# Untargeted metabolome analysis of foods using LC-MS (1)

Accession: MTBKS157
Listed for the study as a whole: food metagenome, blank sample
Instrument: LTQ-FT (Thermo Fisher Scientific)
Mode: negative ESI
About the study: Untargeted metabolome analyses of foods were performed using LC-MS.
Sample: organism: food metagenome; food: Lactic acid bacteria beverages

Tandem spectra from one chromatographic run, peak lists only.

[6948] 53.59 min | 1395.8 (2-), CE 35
dominant (50-100%)	1375.8,1233.4
major (20-50%)	1162.3,1375.2,1225.4,1338.0,1283.0,1217.6,1234.3,1204.6,1376.5,1224.5,1571.8,1570.8,1203.5,1119.4
minor (5-20%)	1282.2,1379.3

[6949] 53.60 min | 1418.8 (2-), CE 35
dominant (50-100%)	1885.8,968.2,1985.3
major (20-50%)	1393.7,1941.0,1751.0,679.2,1916.9,1816.6
minor (5-20%)	1344.9,1985.9,1864.0

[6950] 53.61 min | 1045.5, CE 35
dominant (50-100%)	1027.5
major (20-50%)	1010.6
minor (5-20%)	930.7,1028.6,799.4
trace (0-5%)	487.4

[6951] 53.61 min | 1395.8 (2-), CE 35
dominant (50-100%)	1375.9
major (20-50%)	1233.8,1234.4,1225.5,1376.7,1162.4,1204.7,1282.8,1338.2
minor (5-20%)	1217.6,1233.2,1570.9,1203.6,1571.8,1161.7,1118.9,1119.8,1153.7

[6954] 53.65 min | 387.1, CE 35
dominant (50-100%)	341.1
minor (5-20%)	369.3
trace (0-5%)	345.0,351.3

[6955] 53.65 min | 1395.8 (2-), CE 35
dominant (50-100%)	1375.7,1233.5,1376.4,1161.9
major (20-50%)	1282.4,1234.3,1224.4,1338.2,1379.5,1204.6,1225.4
minor (5-20%)	1119.4,1217.4,1570.9,1283.4,1571.9,1205.7,1162.8

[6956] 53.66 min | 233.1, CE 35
dominant (50-100%)	215.1
trace (0-5%)	217.2

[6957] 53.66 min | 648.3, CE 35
dominant (50-100%)	277.2
major (20-50%)	630.4,604.4,388.4
minor (5-20%)	257.2,476.2,390.2,242.1,274.2,278.2,233.3,326.2,542.3,557.2,327.3,241.1,524.4,371.4

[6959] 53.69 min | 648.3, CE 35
dominant (50-100%)	277.2
major (20-50%)	630.3,274.1
minor (5-20%)	542.3,604.4,390.3,257.2,242.2,233.2,476.4,388.3,266.0,537.4,579.9,278.3,602.1
trace (0-5%)	520.5,489.4

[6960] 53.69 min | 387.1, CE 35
dominant (50-100%)	341.2
minor (5-20%)	369.4
trace (0-5%)	352.2,343.1,368.6

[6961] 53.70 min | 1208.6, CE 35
dominant (50-100%)	1190.6
major (20-50%)	1173.6
minor (5-20%)	1093.6,1191.6,962.7

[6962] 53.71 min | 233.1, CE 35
dominant (50-100%)	215.1
trace (0-5%)	217.0

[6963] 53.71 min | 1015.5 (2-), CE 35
dominant (50-100%)	993.7
major (20-50%)	978.7,984.5,985.1
minor (5-20%)	971.5,1000.4,956.8
trace (0-5%)	992.1,969.6,953.7,962.8

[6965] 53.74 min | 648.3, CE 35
dominant (50-100%)	277.1
major (20-50%)	630.3,390.4
minor (5-20%)	604.4,257.2,242.2,476.3,274.2,233.2,266.2,537.4,542.2,520.2,241.3,388.4,602.0,209.2,498.3

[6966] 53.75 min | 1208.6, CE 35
dominant (50-100%)	1190.6
major (20-50%)	1173.5
minor (5-20%)	1093.7,1191.7
trace (0-5%)	962.6,1027.2,624.7

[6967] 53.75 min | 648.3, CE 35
dominant (50-100%)	277.2
major (20-50%)	257.0,630.4,477.5,605.3,542.4,278.1,631.4,390.3,604.4
minor (5-20%)	476.3,242.2,258.1,233.1,274.1,243.2,537.5,209.3

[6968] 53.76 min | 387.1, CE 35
dominant (50-100%)	341.1
minor (5-20%)	369.3
trace (0-5%)	351.2,160.9

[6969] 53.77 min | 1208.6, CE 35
dominant (50-100%)	1190.6,1191.6
major (20-50%)	1173.6
minor (5-20%)	1093.7,1174.7,1094.6,1192.5
trace (0-5%)	962.6,1173.0

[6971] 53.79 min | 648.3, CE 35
dominant (50-100%)	277.1
major (20-50%)	278.2,390.2,257.1,604.4,630.5,631.3
minor (5-20%)	605.4,476.4,391.3,542.4,242.2,477.4,274.3,233.0,388.3,266.1,537.3

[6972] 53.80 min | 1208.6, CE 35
dominant (50-100%)	1190.5
major (20-50%)	1173.6
minor (5-20%)	1093.6,1191.7,962.7

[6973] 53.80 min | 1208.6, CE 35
dominant (50-100%)	1190.6,1191.6
major (20-50%)	1173.6
minor (5-20%)	1174.7,1093.6,1094.7
trace (0-5%)	1192.6,962.6,963.6

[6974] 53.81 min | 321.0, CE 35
dominant (50-100%)	241.2
minor (5-20%)	121.0
trace (0-5%)	201.1,303.1,285.2,275.2,277.2

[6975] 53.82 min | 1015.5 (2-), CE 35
dominant (50-100%)	993.4,962.5,984.4
major (20-50%)	978.6,956.5
minor (5-20%)	971.2
trace (0-5%)	1953.1,1949.1,1803.2,1982.8,1956.8,969.7,1949.8,1961.1

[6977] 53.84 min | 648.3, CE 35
dominant (50-100%)	277.1
major (20-50%)	390.3,278.1,631.4,257.2
minor (5-20%)	605.5,242.1,630.3,476.3,233.3,391.4,258.1,537.7,274.2,520.4,266.2,275.2,603.7

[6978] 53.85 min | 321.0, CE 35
dominant (50-100%)	241.1
minor (5-20%)	121.0
trace (0-5%)	303.3,201.0,134.9,277.1,199.0

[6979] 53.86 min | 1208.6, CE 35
dominant (50-100%)	1190.5,1191.5
major (20-50%)	1173.6,1174.7
minor (5-20%)	1093.7,1094.7,1192.6,962.6

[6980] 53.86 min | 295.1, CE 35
dominant (50-100%)	249.0,276.8,143.0,251.2,277.4,161.1
major (20-50%)	130.8,115.0,205.0,182.9,151.2,235.1,113.0,252.0,175.2,100.9,108.9,191.0

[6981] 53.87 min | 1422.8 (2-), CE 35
dominant (50-100%)	1260.2
major (20-50%)	1309.2,1251.2,1244.0,1188.5,1260.9,1624.8,1642.9
minor (5-20%)	1145.9,1623.9,1153.2,1203.8,1138.2,1641.7,1309.9,1625.9,1513.9,1950.0

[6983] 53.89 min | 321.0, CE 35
dominant (50-100%)	241.2
minor (5-20%)	121.0
trace (0-5%)	277.1,284.9,135.0,242.1,303.1,275.2

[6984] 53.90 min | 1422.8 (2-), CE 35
dominant (50-100%)	1260.4
major (20-50%)	1309.4,1146.4,1189.0,1244.1
minor (5-20%)	1259.8,1251.4,1641.9,1624.8,1204.6,1624.0,1203.6,1643.0,1513.9,1079.7,1512.8,1138.5,816.5

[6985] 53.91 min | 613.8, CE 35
dominant (50-100%)	577.3,525.4,595.6,502.8,569.5
major (20-50%)	604.5,598.7,564.9,596.4,517.3,584.0,567.7,533.6,433.0
minor (5-20%)	605.1,523.9,450.3,466.2

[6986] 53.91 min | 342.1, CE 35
dominant (50-100%)	179.0,323.3,324.4
major (20-50%)	180.1,298.3,256.0,112.8,142.9,285.0,161.1,120.0,166.0,325.2,299.2,263.0,162.1,305.7,296.3

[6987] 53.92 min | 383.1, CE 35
dominant (50-100%)	341.2
major (20-50%)	323.1,293.1
minor (5-20%)	365.1,337.1,348.0,347.1,339.2
trace (0-5%)	263.1,202.9,179.0,269.7,173.0,289.2,366.0,271.1,344.2,321.4

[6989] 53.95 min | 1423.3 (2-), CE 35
dominant (50-100%)	1259.9
major (20-50%)	1244.1,1188.8,1623.9,1641.9,1146.2,1203.7
minor (5-20%)	1512.8,1251.1,1624.9,1643.0,816.6,1252.2,1188.1,740.4,1308.7,1252.8,1025.4

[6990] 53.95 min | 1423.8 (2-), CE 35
dominant (50-100%)	1260.0,1260.7
major (20-50%)	1188.5,1203.5,1251.2,1624.8,1309.1,1204.6,1623.8,1643.0
minor (5-20%)	1641.8,1146.1,1244.0,1309.8,816.6,1252.6,1189.4,1387.8

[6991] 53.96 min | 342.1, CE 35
dominant (50-100%)	179.1,323.5,180.0,305.9
major (20-50%)	298.3,324.4,113.9,280.2,144.0
minor (5-20%)	326.2,199.1,325.3,161.0,285.1,256.0,143.0,118.9,130.8

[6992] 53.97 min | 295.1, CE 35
dominant (50-100%)	277.1,143.0,249.0
major (20-50%)	160.9,113.0,235.1,251.1,259.4,145.1
minor (5-20%)	133.1,130.9,156.9,175.1,180.7,126.9,98.7,124.9,203.1

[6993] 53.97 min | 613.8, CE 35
dominant (50-100%)	517.0,466.8,498.3,533.4,325.3,484.4
major (20-50%)	433.3,510.7,383.6,353.3,578.1,599.1,567.0,502.5,258.0,397.5,455.5,527.4

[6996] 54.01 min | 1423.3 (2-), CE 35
dominant (50-100%)	1259.9
major (20-50%)	1188.6,1623.8,1309.0
minor (5-20%)	1641.8,1250.8,1252.6,1145.9,1203.8,1624.9,1512.8,816.5,1153.0,1203.1,1642.9,1244.0,1392.0,1300.9

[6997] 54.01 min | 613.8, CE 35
dominant (50-100%)	595.2
major (20-50%)	595.8,517.5
minor (5-20%)	524.2,476.7,591.2,605.9,567.9,208.9,551.7,439.3,323.0,597.0,555.1,525.8,497.3,524.8,421.0

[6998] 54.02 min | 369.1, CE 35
dominant (50-100%)	323.1
minor (5-20%)	351.3,325.4,299.0,333.2
trace (0-5%)	324.7,331.1,341.2,189.2,353.3,297.3,279.0,305.3

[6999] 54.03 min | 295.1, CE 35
dominant (50-100%)	277.2
major (20-50%)	143.0,251.2,160.9,259.4
minor (5-20%)	235.1,113.0,115.0,127.0,205.1,249.1,132.9,265.3,99.1,178.9,125.1,131.1,237.1

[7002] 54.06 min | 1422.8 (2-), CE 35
dominant (50-100%)	1260.3,1259.7,1146.0
major (20-50%)	1243.6,1623.9,1309.1,1251.1,1203.6,1138.2,1641.9,816.6,1188.8,1999.9,1342.4,1512.7
minor (5-20%)	1129.5,740.6,1212.2

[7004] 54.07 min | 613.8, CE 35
dominant (50-100%)	567.4,576.0,595.4,483.4
major (20-50%)	384.0,570.3,613.9,547.8,529.6,280.1,604.2,568.9,309.2,517.2,577.0,419.0
minor (5-20%)	450.5,596.1

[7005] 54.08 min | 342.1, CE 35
dominant (50-100%)	323.4
major (20-50%)	179.1,180.0
minor (5-20%)	161.1,296.2,143.9,295.3,324.4,120.0,304.1,113.7,130.9,298.2,125.9,199.2,285.1,281.2,167.1

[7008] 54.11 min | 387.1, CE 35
dominant (50-100%)	341.2
minor (5-20%)	369.2
trace (0-5%)	351.3,313.2

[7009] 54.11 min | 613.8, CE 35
dominant (50-100%)	595.0,596.3,575.1
major (20-50%)	554.7,528.0,522.2,556.9,369.2,578.2,413.5,220.9,517.1,351.2,588.1,595.6,552.1,493.0
minor (5-20%)	423.6

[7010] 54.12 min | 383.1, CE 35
dominant (50-100%)	341.2,323.2
major (20-50%)	293.2,365.1
minor (5-20%)	337.2,263.0,353.1,339.1,345.2
trace (0-5%)	325.2,347.2,203.0,363.5,372.7,144.9,311.1

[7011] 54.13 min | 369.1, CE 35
dominant (50-100%)	323.2
major (20-50%)	351.2
minor (5-20%)	325.4
trace (0-5%)	279.2,341.1,349.4,350.3,334.3,207.0,307.5,183.0,269.2,213.2

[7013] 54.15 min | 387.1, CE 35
dominant (50-100%)	341.1
minor (5-20%)	369.2
trace (0-5%)	351.2,313.2

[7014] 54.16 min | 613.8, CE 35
dominant (50-100%)	595.0,567.3,556.3
major (20-50%)	331.2,524.1,568.8,577.9,571.1,218.1,545.9,512.2,595.7,585.1
minor (5-20%)	528.8,378.0,570.1,436.2,533.1

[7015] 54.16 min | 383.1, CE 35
dominant (50-100%)	341.2,293.2,323.2
major (20-50%)	365.2
minor (5-20%)	337.0,325.4,263.2,367.0,338.8,344.1,347.1,351.3
trace (0-5%)	322.5,321.4,305.2,339.7,143.0,345.4

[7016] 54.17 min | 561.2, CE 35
dominant (50-100%)	515.5

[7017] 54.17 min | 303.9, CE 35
dominant (50-100%)	285.2,268.1
major (20-50%)	286.3
minor (5-20%)	267.4,213.9,241.2
trace (0-5%)	259.3,183.9,207.9,142.8,261.3,269.1,165.0

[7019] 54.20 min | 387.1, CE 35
dominant (50-100%)	341.2
minor (5-20%)	369.2,351.3

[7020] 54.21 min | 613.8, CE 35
dominant (50-100%)	595.2
major (20-50%)	596.2,526.2,529.3,495.5,581.1
minor (5-20%)	569.6,553.5,517.7,304.4,367.2,323.3,530.0,578.3,577.7,540.2,300.0,525.3

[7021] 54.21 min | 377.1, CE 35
dominant (50-100%)	341.2
major (20-50%)	331.2
minor (5-20%)	297.2,358.7,359.3,215.0,179.1,161.0,203.0
trace (0-5%)	315.2,305.2,333.2,189.0,193.2,318.7,317.3,281.0,357.4

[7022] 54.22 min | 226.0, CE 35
dominant (50-100%)	79.9,180.0,146.0
major (20-50%)	208.1
minor (5-20%)	197.2,190.1,226.4,161.9
trace (0-5%)	211.5,185.2,125.1,182.2,169.9,184.2,186.9,181.3,147.0,138.1

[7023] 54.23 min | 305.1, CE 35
dominant (50-100%)	287.3,209.0,286.6
major (20-50%)	269.0,261.1,259.0
minor (5-20%)	215.0,225.3,275.1,277.1,162.9,247.2,161.0,227.0,179.1,233.2
trace (0-5%)	177.1,143.0

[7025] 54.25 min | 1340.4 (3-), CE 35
dominant (50-100%)	1311.0,1319.4
major (20-50%)	1295.0
minor (5-20%)	1325.6,1305.1,1969.2,1387.4,1220.4,1365.6,1378.4,1183.7,1958.4
trace (0-5%)	1758.0,1320.2,1761.9,1388.8,1997.1,1114.2

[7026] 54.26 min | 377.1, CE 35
dominant (50-100%)	341.2
major (20-50%)	358.8,297.1,331.3
minor (5-20%)	359.6,333.0,272.9,339.1,215.0,316.3
trace (0-5%)	161.0,335.5,342.1,332.2,317.0,287.1,220.8,299.3

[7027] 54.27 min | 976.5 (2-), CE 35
dominant (50-100%)	892.5,958.4,914.5
major (20-50%)	893.3
minor (5-20%)	905.8,936.5,1461.6,961.5,1137.5
trace (0-5%)	937.6,946.0,880.5

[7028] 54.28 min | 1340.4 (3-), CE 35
dominant (50-100%)	1310.8
major (20-50%)	1313.2
minor (5-20%)	1304.8,1309.6,1387.2,1126.1,1388.5
trace (0-5%)	1971.5,1224.7,1319.4,1018.7,1986.4,1994.1,463.6

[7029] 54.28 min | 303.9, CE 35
dominant (50-100%)	285.2,267.9
major (20-50%)	286.2
minor (5-20%)	259.1,214.0
trace (0-5%)	177.9,241.0,260.1,215.2,287.3,244.9,272.9,252.2

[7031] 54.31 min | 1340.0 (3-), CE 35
dominant (50-100%)	1310.8,1319.5
major (20-50%)	1305.0,1325.7
minor (5-20%)	1387.2,1313.4,1365.4,1986.2
trace (0-5%)	1315.1,1126.3,1055.7,1183.7,1301.3,1724.3

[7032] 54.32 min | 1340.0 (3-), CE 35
dominant (50-100%)	1959.1
minor (5-20%)	1310.7,1319.3,1304.7
trace (0-5%)	1238.6,665.6,1387.2,1303.8,722.2

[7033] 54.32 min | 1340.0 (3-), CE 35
dominant (50-100%)	1311.1,1957.5
major (20-50%)	1319.9,1305.1,1326.0
minor (5-20%)	1387.5,1365.5
trace (0-5%)	1184.7,1325.3,1309.6,1183.4,1295.3,1409.5,1320.5,1388.2,1314.0,1285.4

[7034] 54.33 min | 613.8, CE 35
dominant (50-100%)	567.7,595.2
major (20-50%)	477.1,595.9,541.4
minor (5-20%)	578.7,359.2,518.4,517.4,523.6,485.2,426.0,458.1,584.2,576.9,343.6,581.4,379.2

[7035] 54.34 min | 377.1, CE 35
dominant (50-100%)	341.3
major (20-50%)	331.1
minor (5-20%)	297.2,340.7,358.5,359.2,215.0,160.9,139.1,317.2,290.1,203.1
trace (0-5%)	179.1,334.0,219.1,287.2,357.4,289.1

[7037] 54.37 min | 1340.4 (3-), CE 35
dominant (50-100%)	1310.8
major (20-50%)	1387.0,1319.4,1325.4,1304.8
minor (5-20%)	1317.7,1183.8,1977.2,1372.1,1925.2,1309.4
trace (0-5%)	1998.0,1364.9,1937.4,1926.3,1998.9,586.2,1970.3

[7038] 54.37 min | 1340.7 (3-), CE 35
dominant (50-100%)	1311.0
major (20-50%)	1319.6
minor (5-20%)	1304.8,1325.5,1183.7,1387.1,1366.0,1365.3
trace (0-5%)	1387.8,1940.3,1315.6,1154.5,1356.9

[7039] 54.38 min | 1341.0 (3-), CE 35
dominant (50-100%)	1311.3
major (20-50%)	1319.8
minor (5-20%)	1305.2,1325.7,1295.5,1365.7,1183.5,1387.6
trace (0-5%)	1388.3,1326.3,1312.5,1316.0,1989.7,1409.8

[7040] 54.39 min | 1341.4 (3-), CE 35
dominant (50-100%)	1311.4
major (20-50%)	1320.1,1968.5
minor (5-20%)	1325.7,1326.4,1305.5,1310.2,1387.5,1388.2,1986.8
trace (0-5%)	1295.4,1366.2,1184.8,1183.5,1321.0

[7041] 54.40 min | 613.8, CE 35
dominant (50-100%)	570.2,433.5,568.2
major (20-50%)	599.0,512.9,578.0,377.6,569.3,517.6,597.4
minor (5-20%)	596.1,430.6,515.3,428.2,196.1,536.9,495.0,342.0
